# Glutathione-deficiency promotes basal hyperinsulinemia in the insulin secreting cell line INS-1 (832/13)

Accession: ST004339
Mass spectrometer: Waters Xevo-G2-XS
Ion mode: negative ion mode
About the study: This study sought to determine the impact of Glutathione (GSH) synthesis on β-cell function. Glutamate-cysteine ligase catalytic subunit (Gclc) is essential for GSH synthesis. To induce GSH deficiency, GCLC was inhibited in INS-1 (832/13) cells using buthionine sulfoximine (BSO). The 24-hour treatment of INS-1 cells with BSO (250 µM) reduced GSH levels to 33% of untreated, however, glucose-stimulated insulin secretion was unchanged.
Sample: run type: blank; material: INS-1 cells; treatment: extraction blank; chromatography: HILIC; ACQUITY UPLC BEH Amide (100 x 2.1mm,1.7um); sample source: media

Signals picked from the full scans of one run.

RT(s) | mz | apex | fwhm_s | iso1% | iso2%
257 | 468.189 | 2.6e4 | 2 | - | -
257 | 650.129 | 2.3e4 | 1 | - | -
257 | 305.157 | 2.1e4 | 2 | - | -
257 | 721.201 | 2.0e4 | 1 | - | -
257 | 806.295 | 1.9e4 | 1 | - | -
257 | 387.154 | 1.5e4 | 2 | 19 | 11
257 | 467.060 | 1.4e4 | 2 | - | -
257 | 737.215 | 9.6e3 | 1 | - | -
257 | 736.219 | 8.8e3 | 1 | - | -
257 | 636.109 | 8.8e3 | 1 | - | -
257 | 383.100 | 8.3e3 | 2 | - | -
257 | 819.176 | 8.2e3 | 1 | - | -
257 | 652.125 | 6.9e3 | 1 | - | -
257 | 621.261 | 5.4e3 | 2 | - | -
257 | 304.154 | 5.4e3 | 2 | - | -
257 | 470.187 | 4.8e3 | 1 | - | -
257 | 550.189 | 4.8e3 | 2 | - | -
257 | 1002.248 | 3.7e3 | 1 | - | -
258 | 481.075 | 4.3e4 | 1 | 16 | 21
258 | 579.053 | 2.9e4 | 2 | 17 | 29
258 | 664.143 | 2.6e4 | 1 | 21 | 31
258 | 397.112 | 1.4e4 | 2 | 18 | -
258 | 565.035 | 9.6e3 | 2 | - | -
258 | 762.121 | 7.7e3 | 1 | - | -
258 | 748.105 | 7.2e3 | 2 | - | -
258 | 846.078 | 4.1e3 | 2 | - | -
258 | 593.068 | 3.9e4 | 2 | 19 | 31
258 | 395.986 | 1.5e4 | 2 | - | -
258 | 691.046 | 1.2e4 | 2 | 23 | 38
258 | 677.033 | 1.0e4 | 2 | - | -
258 | 775.010 | 7.0e3 | 2 | - | -
258 | 228.339 | 6.1e3 | 2 | - | -
258 | 925.807 | 5.9e3 | 2 | - | -
258 | 743.871 | 5.9e3 | 3 | - | -
258 | 397.983 | 4.0e3 | 3 | - | -
258 | 791.019 | 4.0e3 | 2 | - | -
258 | 827.833 | 3.8e3 | 3 | - | -
258 | 234.083 | 3.7e3 | 4 | - | -
258 | 679.030 | 3.7e3 | 2 | - | -
258 | 1010.899 | 3.6e3 | 1 | - | -
258 | 312.025 | 1.7e4 | 3 | - | -
258 | 493.961 | 1.4e4 | 2 | - | -
258 | 939.826 | 9.2e3 | 3 | - | -
258 | 689.918 | 8.5e3 | 3 | - | -
258 | 591.941 | 8.2e3 | 3 | - | -
258 | 789.024 | 6.8e3 | 2 | - | -
258 | 757.887 | 6.7e3 | 3 | - | -
258 | 841.846 | 6.5e3 | 3 | - | -
258 | 787.896 | 4.9e3 | 3 | - | -
258 | 262.048 | 4.3e3 | 6 | - | -
258 | 495.959 | 4.2e3 | 4 | - | -
258 | 1023.789 | 4.2e3 | 3 | - | -
258 | 759.886 | 3.9e3 | 3 | - | -
259 | 605.957 | 2.6e4 | 3 | 17 | 37
259 | 703.933 | 2.3e4 | 3 | 19 | 49
259 | 953.841 | 8.0e3 | 4 | 32 | 86
259 | 1037.808 | 6.4e3 | 3 | - | -
259 | 855.862 | 6.2e3 | 3 | 30 | 66
259 | 525.991 | 4.0e3 | 3 | - | -
259 | 691.917 | 4.0e3 | 3 | - | -
259 | 619.971 | 4.8e4 | 3 | 16 | 35
259 | 801.912 | 9.4e3 | 3 | 22 | 60
259 | 1051.820 | 5.3e3 | 3 | - | -
259 | 1053.815 | 4.6e3 | 3 | - | -
259 | 717.948 | 3.1e4 | 4 | 19 | 53
259 | 854.735 | 2.5e4 | 5 | 14 | 61
259 | 658.780 | 9.6e3 | 5 | - | -
259 | 310.898 | 7.4e3 | 5 | - | -
259 | 758.756 | 7.3e3 | 5 | - | -
259 | 574.818 | 7.2e3 | 5 | - | -
259 | 660.777 | 5.3e3 | 6 | - | -
259 | 592.842 | 3.7e3 | 4 | - | -
260 | 674.793 | 1.4e4 | 5 | - | -
260 | 590.839 | 1.0e4 | 4 | - | -
260 | 687.816 | 6.1e3 | 4 | - | -
260 | 717.953 | 3.4e4 | 3 | - | -
260 | 899.889 | 5.3e3 | 3 | - | -
260 | 716.823 | 4.1e4 | 3 | 12 | 46
260 | 520.866 | 3.8e4 | 4 | 10 | 34
260 | 940.811 | 3.3e4 | 2 | 25 | 65
260 | 650.873 | 3.2e4 | 2 | 14 | 10
260 | 926.794 | 3.2e4 | 2 | 21 | 73
260 | 454.918 | 3.1e4 | 3 | 8 | -
260 | 814.801 | 2.5e4 | 3 | 15 | 56
260 | 451.308 | 2.5e4 | 2 | - | -
260 | 59.014 | 2.3e4 | 4 | - | -
260 | 748.851 | 2.1e4 | 2 | 17 | 11
260 | 552.896 | 2.0e4 | 3 | 13 | -
260 | 647.135 | 1.9e4 | 2 | - | -
260 | 1024.774 | 1.8e4 | 2 | 27 | 79
260 | 549.137 | 1.8e4 | 2 | - | -
260 | 636.857 | 1.7e4 | 3 | - | -
260 | 1038.788 | 1.6e4 | 2 | 36 | 77
260 | 1176.703 | 1.5e4 | 3 | 26 | 91
260 | 912.778 | 1.4e4 | 3 | 22 | 73
260 | 437.120 | 1.4e4 | 2 | - | -
260 | 815.927 | 1.3e4 | 3 | - | -
260 | 734.836 | 1.3e4 | 3 | - | -
260 | 226.936 | 1.3e4 | 4 | - | -
260 | 440.902 | 1.1e4 | 3 | - | -
260 | 622.836 | 1.0e4 | 4 | - | -
260 | 818.789 | 1.0e4 | 3 | - | -
260 | 832.815 | 9.7e3 | 3 | - | -
260 | 720.813 | 9.4e3 | 3 | - | -
260 | 1136.766 | 8.3e3 | 2 | - | -
260 | 702.806 | 7.9e3 | 3 | - | -
260 | 1138.761 | 7.7e3 | 2 | 35 | 39
260 | 817.926 | 7.5e3 | 3 | 25 | 26
260 | 1014.736 | 7.3e3 | 3 | 26 | 77
260 | 1148.675 | 7.2e3 | 4 | 31 | 90
260 | 255.254 | 6.9e3 | 2 | - | -
260 | 944.809 | 6.8e3 | 2 | - | -
260 | 1068.703 | 6.8e3 | 3 | 26 | 30
260 | 408.874 | 6.7e3 | 5 | - | -
260 | 1180.697 | 6.6e3 | 3 | - | -
260 | 1108.736 | 6.2e3 | 3 | 37 | 82
260 | 339.264 | 6.2e3 | 2 | - | -
260 | 913.907 | 5.8e3 | 3 | - | -
260 | 800.783 | 5.7e3 | 4 | - | -
260 | 624.828 | 5.3e3 | 4 | - | -
260 | 506.854 | 5.1e3 | 3 | - | -
260 | 139.974 | 5.1e3 | 4 | - | -
260 | 257.967 | 4.9e3 | 4 | - | -
260 | 722.804 | 4.7e3 | 3 | - | -
260 | 1000.727 | 4.6e3 | 3 | - | -
260 | 1042.787 | 4.5e3 | 2 | - | -
260 | 898.760 | 4.4e3 | 3 | - | -
260 | 704.808 | 4.3e3 | 4 | - | -
260 | 630.903 | 4.2e3 | 4 | - | -
260 | 633.117 | 4.2e3 | 1 | - | -
260 | 1196.673 | 4.1e3 | 3 | - | -
260 | 610.011 | 4.1e3 | 4 | - | -
260 | 996.742 | 3.9e3 | 3 | - | -
260 | 608.817 | 3.9e3 | 4 | - | -
260 | 915.904 | 3.8e3 | 3 | - | -
260 | 706.798 | 3.7e3 | 4 | - | -
260 | 806.769 | 3.7e3 | 4 | - | -
261 | 686.812 | 4.9e4 | 4 | - | -
261 | 157.217 | 4.1e4 | 3 | - | -
261 | 966.731 | 4.1e4 | 3 | 17 | 75
261 | 770.775 | 3.5e4 | 4 | 14 | 60
261 | 672.794 | 2.9e4 | 5 | 10 | -
261 | 1078.725 | 2.8e4 | 3 | 21 | 81
261 | 688.810 | 2.5e4 | 4 | - | -
261 | 1064.709 | 2.2e4 | 3 | 22 | 89
261 | 356.942 | 2.1e4 | 3 | - | -
261 | 886.766 | 1.7e4 | 3 | 15 | 21
261 | 588.834 | 1.6e4 | 4 | 12 | -
261 | 144.973 | 1.6e4 | 4 | - | -
261 | 984.745 | 1.4e4 | 3 | 17 | 26
261 | 1162.687 | 1.4e4 | 3 | 27 | 93
261 | 872.747 | 1.3e4 | 4 | 16 | 21
261 | 846.833 | 1.0e4 | 2 | - | -
261 | 1122.751 | 9.7e3 | 2 | 37 | 96
261 | 1082.719 | 9.6e3 | 3 | 19 | -
261 | 970.728 | 9.4e3 | 3 | - | -
261 | 426.879 | 8.8e3 | 4 | - | -
261 | 1010.756 | 8.8e3 | 3 | 27 | 83
261 | 916.765 | 8.6e3 | 3 | 24 | 66
261 | 538.879 | 8.4e3 | 3 | - | -
261 | 1052.691 | 8.0e3 | 4 | - | -
261 | 434.948 | 8.0e3 | 5 | - | -
261 | 342.928 | 7.6e3 | 4 | - | -
261 | 1074.755 | 7.1e3 | 2 | 33 | 69
261 | 1014.747 | 7.0e3 | 2 | 27 | 80
261 | 335.930 | 6.8e3 | 3 | - | -
261 | 1172.733 | 6.6e3 | 3 | 28 | 73
261 | 930.790 | 6.4e3 | 3 | - | -
261 | 690.810 | 6.2e3 | 4 | - | -
261 | 1060.742 | 5.8e3 | 4 | 28 | 92
261 | 1112.715 | 5.8e3 | 3 | - | -
261 | 1158.718 | 5.6e3 | 3 | - | -
261 | 1160.716 | 5.5e3 | 3 | 43 | -
261 | 1166.685 | 5.4e3 | 3 | 31 | 33
261 | 976.777 | 5.2e3 | 3 | - | -
261 | 330.898 | 5.2e3 | 5 | - | -
261 | 831.812 | 5.0e3 | 2 | - | -
261 | 1114.717 | 5.0e3 | 3 | 31 | 45
261 | 902.746 | 4.9e3 | 4 | - | -
261 | 1054.693 | 4.7e3 | 4 | - | -
261 | 804.772 | 4.6e3 | 4 | - | -
261 | 1028.769 | 4.4e3 | 3 | - | -
261 | 962.761 | 4.2e3 | 3 | - | -
261 | 506.883 | 4.2e3 | 5 | - | -
261 | 1098.703 | 4.2e3 | 3 | - | -
261 | 964.761 | 4.1e3 | 3 | - | -
261 | 532.924 | 4.1e3 | 4 | - | -
261 | 978.777 | 4.0e3 | 3 | - | -
261 | 576.821 | 4.0e3 | 5 | - | -
261 | 904.742 | 3.9e3 | 3 | - | -
261 | 132.946 | 3.8e3 | 6 | - | -
261 | 952.714 | 1.6e4 | 4 | 20 | 82
261 | 128.958 | 1.3e4 | 5 | - | -
261 | 328.901 | 1.1e4 | 5 | - | -
261 | 336.971 | 1.0e4 | 4 | - | -
261 | 788.787 | 8.0e3 | 3 | - | -
261 | 938.702 | 5.7e3 | 5 | - | -
261 | 820.777 | 5.3e3 | 3 | - | -
261 | 774.770 | 5.2e3 | 4 | - | -
261 | 956.706 | 5.0e3 | 4 | - | -
261 | 238.992 | 4.9e3 | 6 | - | -
261 | 428.873 | 4.6e3 | 4 | - | -
261 | 756.758 | 1.3e4 | 5 | 17 | -
261 | 840.720 | 9.2e3 | 5 | - | -
261 | 512.033 | 6.4e3 | 4 | - | -
261 | 858.731 | 6.4e3 | 5 | - | -
261 | 742.744 | 5.8e3 | 5 | - | -
261 | 938.691 | 5.1e3 | 3 | - | -
261 | 494.959 | 3.9e3 | 5 | - | -
262 | 396.978 | 4.3e3 | 5 | - | -
262 | 1036.677 | 4.0e3 | 4 | - | -
262 | 735.905 | 7.8e3 | 2 | - | -
262 | 414.056 | 7.5e3 | 4 | - | -
262 | 322.955 | 4.1e3 | 6 | - | -
262 | 299.002 | 3.9e3 | 6 | - | -
262 | 723.887 | 3.9e3 | 2 | - | -
262 | 441.975 | 4.5e4 | 2 | 10 | 23
262 | 316.080 | 4.4e4 | 4 | - | -
262 | 539.951 | 3.2e4 | 2 | 15 | 35
262 | 637.927 | 1.2e4 | 2 | - | -
262 | 160.060 | 1.0e4 | 4 | - | -
262 | 141.016 | 8.7e3 | 18 | - | -
262 | 623.916 | 7.5e3 | 3 | - | -
262 | 721.893 | 6.5e3 | 2 | - | -
262 | 527.933 | 5.3e3 | 2 | - | -
262 | 639.923 | 5.1e3 | 2 | - | -
262 | 737.904 | 4.4e3 | 2 | - | -
262 | 427.959 | 1.9e4 | 2 | - | -
262 | 525.935 | 1.6e4 | 3 | - | -
262 | 343.998 | 1.5e4 | 2 | - | -
262 | 611.025 | 5.9e3 | 3 | - | -
262 | 957.783 | 3.7e3 | 2 | - | -
263 | 248.018 | 2.6e4 | 3 | - | -
263 | 247.023 | 1.8e4 | 3 | - | -
263 | 513.046 | 9.2e3 | 2 | - | -
263 | 329.981 | 6.0e3 | 2 | - | -
263 | 628.983 | 5.7e3 | 2 | - | -
263 | 429.957 | 5.3e3 | 2 | - | -
263 | 511.920 | 4.8e3 | 3 | - | -
263 | 597.007 | 3.9e3 | 2 | - | -
263 | 387.154 | 1.9e4 | 2 | 17 | -
263 | 302.064 | 1.3e4 | 3 | 14 | 10
263 | 531.002 | 1.2e4 | 2 | 16 | 35
263 | 614.968 | 5.7e3 | 2 | 22 | 50
263 | 413.941 | 5.4e3 | 3 | - | -
263 | 499.034 | 5.3e3 | 2 | - | -
263 | 503.083 | 4.5e3 | 2 | - | -
263 | 433.025 | 3.8e3 | 2 | - | -
263 | 620.032 | 1.4e4 | 2 | 21 | -
263 | 281.106 | 1.1e4 | 11 | 15 | -
263 | 516.991 | 1.0e4 | 2 | 18 | 36
263 | 602.078 | 9.7e3 | 2 | 24 | -
263 | 588.063 | 8.2e3 | 2 | 28 | -
263 | 504.098 | 6.8e3 | 2 | - | -
263 | 502.973 | 4.4e3 | 2 | - | -
263 | 703.992 | 3.7e3 | 1 | - | -
263 | 690.095 | 3.7e3 | 2 | - | -
264 | 709.065 | 2.0e4 | 2 | 22 | 42
264 | 606.019 | 1.5e4 | 2 | - | -
264 | 347.070 | 1.4e4 | 3 | - | -
264 | 522.056 | 1.4e4 | 2 | - | -
264 | 301.120 | 1.3e4 | 2 | - | -
264 | 691.106 | 9.8e3 | 2 | - | -
264 | 592.118 | 8.7e3 | 2 | 28 | 30
264 | 290.050 | 8.1e3 | 3 | 19 | -
264 | 153.060 | 6.1e3 | 3 | - | -
264 | 608.014 | 5.8e3 | 2 | - | -
264 | 524.055 | 4.4e3 | 2 | - | -
264 | 335.383 | 4.1e4 | 2 | - | -
264 | 340.068 | 2.1e4 | 3 | - | -
264 | 347.066 | 1.4e4 | 2 | 18 | -
264 | 216.031 | 1.2e4 | 3 | - | -
264 | 351.078 | 1.1e4 | 3 | 19 | 16
264 | 339.050 | 1.0e4 | 2 | - | -
264 | 321.073 | 7.6e3 | 2 | - | -
264 | 389.139 | 7.6e3 | 2 | - | -
264 | 424.164 | 6.2e3 | 4 | - | -
264 | 342.065 | 3.8e3 | 3 | - | -
264 | 438.077 | 7.5e3 | 3 | 25 | 18
264 | 100.039 | 4.0e3 | 5 | - | -
265 | 511.177 | 3.9e3 | 3 | 36 | -
265 | 134.046 | 5.3e3 | 12 | - | -
265 | 204.012 | 3.9e3 | 5 | - | -
265 | 355.118 | 2.5e4 | 3 | 15 | -
265 | 357.110 | 4.0e3 | 6 | 24 | -
266 | 356.118 | 4.0e3 | 3 | - | -
266 | 221.058 | 3.7e3 | 2 | - | -
266 | 248.993 | 2.6e4 | 4 | - | -
266 | 221.976 | 1.3e4 | 6 | - | -
266 | 255.232 | 8.1e3 | 17 | 18 | -
266 | 223.972 | 5.5e3 | 6 | - | -
266 | 202.027 | 4.8e3 | 18 | - | -
267 | 168.032 | 1.7e4 | 3 | - | -
267 | 190.036 | 1.9e4 | 9 | 10 | -
267 | 201.025 | 2.3e4 | 18 | - | -
267 | 126.018 | 4.2e3 | 11 | - | -
268 | 203.023 | 3.8e3 | 15 | - | -
269 | 187.009 | 5.0e3 | 13 | - | -
269 | 195.134 | 3.9e3 | 7 | - | -
269 | 242.044 | 9.0e3 | 6 | - | -
269 | 233.022 | 4.6e3 | 5 | - | -
270 | 233.019 | 4.4e3 | 7 | - | -
271 | 146.045 | 5.7e3 | 4 | - | -
271 | 196.994 | 3.7e3 | 11 | - | -
271 | 175.017 | 1.8e4 | 3 | 9 | -
271 | 217.001 | 6.7e3 | 11 | - | -
271 | 131.027 | 5.2e3 | 3 | 11 | -
271 | 329.136 | 8.7e3 | 3 | 17 | -
271 | 116.034 | 4.7e3 | 4 | - | -
272 | 212.223 | 1.5e4 | 30 | - | -
272 | 209.092 | 6.2e3 | 4 | - | -
272 | 154.946 | 5.3e3 | 11 | - | -
272 | 172.957 | 9.7e3 | 9 | 12 | -
273 | 180.115 | 5.0e3 | 3 | - | -
273 | 94.979 | 4.4e3 | 23 | - | -
275 | 248.973 | 1.4e4 | 10 | - | -
275 | 375.140 | 3.7e3 | 2 | - | -
276 | 367.456 | 1.7e4 | 2 | - | -
276 | 173.055 | 1.1e4 | 3 | - | -
276 | 326.124 | 2.4e4 | 2 | 16 | -
276 | 236.092 | 1.7e4 | 3 | - | -
276 | 185.093 | 1.5e4 | 3 | - | -
276 | 247.061 | 1.0e4 | 5 | - | -
276 | 237.093 | 9.3e3 | 2 | - | -
276 | 239.071 | 8.8e3 | 4 | 13 | -
276 | 187.041 | 7.8e3 | 5 | - | -
276 | 147.043 | 4.1e3 | 3 | - | -
276 | 277.073 | 4.3e4 | 3 | - | -
276 | 306.088 | 1.9e4 | 3 | - | -
276 | 214.071 | 1.7e4 | 14 | - | -
276 | 211.128 | 1.1e4 | 2 | - | -
276 | 276.076 | 9.4e3 | 5 | - | -
276 | 124.005 | 8.9e3 | 2 | - | -
276 | 210.127 | 4.0e3 | 1 | - | -
277 | 401.075 | 4.7e4 | 2 | 18 | 6
277 | 328.107 | 4.6e4 | 2 | 12 | -
277 | 563.126 | 6.0e3 | 2 | 24 | -
277 | 383.424 | 4.1e3 | 1 | - | -
277 | 324.043 | 1.4e4 | 4 | - | -
277 | 511.147 | 6.2e3 | 2 | 29 | 17
277 | 337.094 | 5.4e3 | 3 | - | -
277 | 413.076 | 4.6e3 | 3 | - | -
278 | 113.023 | 2.4e4 | 3 | - | -
278 | 341.108 | 1.6e4 | 3 | - | -
278 | 353.089 | 1.3e4 | 1 | - | -
278 | 141.016 | 1.1e4 | 2 | - | -
278 | 221.064 | 8.1e3 | 3 | - | -
278 | 203.036 | 8.0e3 | 2 | - | -
278 | 177.040 | 7.8e3 | 3 | - | -
278 | 425.109 | 6.3e3 | 3 | - | -
278 | 451.126 | 4.5e3 | 2 | 30 | -
278 | 436.904 | 4.5e3 | 2 | - | -
278 | 161.045 | 1.8e4 | 5 | 9 | -
278 | 233.066 | 1.8e4 | 2 | - | -
278 | 143.034 | 1.6e4 | 3 | 9 | -
278 | 352.942 | 1.5e4 | 3 | 10 | 23
278 | 254.967 | 9.6e3 | 2 | - | -
278 | 131.033 | 8.3e3 | 2 | - | -
278 | 338.928 | 8.1e3 | 2 | - | -
278 | 450.920 | 6.6e3 | 2 | - | -
278 | 85.028 | 5.5e3 | 3 | - | -
278 | 101.022 | 4.8e3 | 3 | - | -
278 | 125.023 | 4.1e3 | 3 | - | -
279 | 303.077 | 9.3e3 | 2 | 19 | -
279 | 410.002 | 6.2e3 | 2 | - | -
279 | 325.043 | 4.3e3 | 4 | - | -
279 | 296.134 | 4.2e4 | 3 | 11 | -
279 | 200.033 | 2.5e4 | 3 | - | -
279 | 184.058 | 5.2e3 | 6 | - | -
279 | 383.263 | 2.6e4 | 1 | - | -
279 | 349.094 | 2.4e4 | 10 | - | -
279 | 289.071 | 6.0e3 | 3 | - | -
279 | 297.136 | 4.9e3 | 3 | - | -
279 | 383.421 | 4.7e3 | 1 | - | -
280 | 255.130 | 2.5e4 | 3 | 13 | -
280 | 305.033 | 8.6e3 | 3 | - | -
280 | 347.045 | 5.7e3 | 2 | - | -
280 | 315.141 | 4.9e3 | 3 | 31 | 23
280 | 258.082 | 4.6e3 | 6 | - | -
280 | 471.034 | 3.8e3 | 2 | - | -
280 | 116.319 | 2.7e4 | 2 | - | -
280 | 198.074 | 1.6e4 | 7 | 10 | -
280 | 490.133 | 5.0e3 | 2 | - | -
280 | 373.054 | 4.9e3 | 3 | - | -
280 | 116.785 | 3.7e3 | 2 | - | -
280 | 264.027 | 2.3e4 | 3 | - | -
280 | 121.088 | 1.7e4 | 3 | - | -
280 | 455.122 | 7.3e3 | 3 | 41 | -
280 | 433.078 | 5.2e3 | 2 | - | -
280 | 315.998 | 4.1e3 | 3 | - | -
280 | 470.138 | 1.1e4 | 2 | 19 | 19
281 | 399.460 | 3.6e4 | 2 | - | -
281 | 281.017 | 1.9e4 | 4 | - | -
281 | 253.997 | 1.6e4 | 4 | 11 | 42
281 | 319.126 | 1.6e4 | 3 | 17 | -
281 | 656.082 | 9.6e3 | 3 | 31 | 27
281 | 407.121 | 7.1e3 | 3 | - | -
281 | 136.075 | 6.2e3 | 3 | 11 | -
281 | 400.408 | 4.0e3 | 1 | - | -
281 | 162.053 | 3.9e3 | 4 | - | -
